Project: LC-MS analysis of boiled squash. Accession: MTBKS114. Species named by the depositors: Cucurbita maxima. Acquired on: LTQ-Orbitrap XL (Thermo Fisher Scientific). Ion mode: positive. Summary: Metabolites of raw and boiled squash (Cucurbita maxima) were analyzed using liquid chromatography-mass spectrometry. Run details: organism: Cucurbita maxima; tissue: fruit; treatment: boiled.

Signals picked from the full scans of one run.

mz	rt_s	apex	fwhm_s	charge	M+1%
446.202	1444	2.1e6	9	1	21
411.165	1444	9.0e5	9	1	21
351.217	1444	7.3e5	8	1	22
451.157	1444	6.4e5	9	1	20
701.279	1446	5.4e5	9	1	34
392.228	1453	1.2e6	9	1	19
195.138	1453	5.3e5	9	1	12
667.297	1456	8.8e5	10	1	36
195.088	1458	1.2e6	103	-	-
303.159	1458	5.8e5	9	1	19
457.207	1472	1.8e6	9	1	24
440.249	1477	1.9e6	9	1	19
679.297	1492	5.1e6	8	1	41
701.279	1492	1.4e6	10	1	38
195.088	1516	1.1e6	19	-	-
442.264	1523	6.1e5	9	1	22
478.228	1536	1.4e6	9	1	23
171.149	1536	5.5e5	26	-	-
536.270	1538	5.7e5	9	1	25
598.286	1545	1.3e6	7	1	31
581.259	1545	5.7e5	10	1	33
677.282	1548	1.1e6	9	1	39
477.212	1577	5.9e5	9	1	22
674.302	1579	9.5e5	9	1	36
195.088	1588	1.2e6	99	-	-
171.149	1593	5.3e5	26	-	-
207.159	1607	6.4e5	7	-	-
207.159	1613	2.1e6	10	1	10
252.217	1613	2.1e6	12	1	12
224.186	1613	1.1e6	12	1	10
195.088	1629	1.2e6	218	-	-
195.088	1879	1.0e6	48	-	-
244.191	1897	5.6e5	10	1	14
195.088	1920	9.2e5	20	-	-
195.088	1955	9.0e5	35	-	-
316.284	2015	5.2e6	8	1	20
541.280	2028	5.4e5	359	-	-
230.248	2042	1.5e6	10	1	14
269.080	2069	7.6e7	12	1	17
291.063	2069	2.4e6	13	1	16
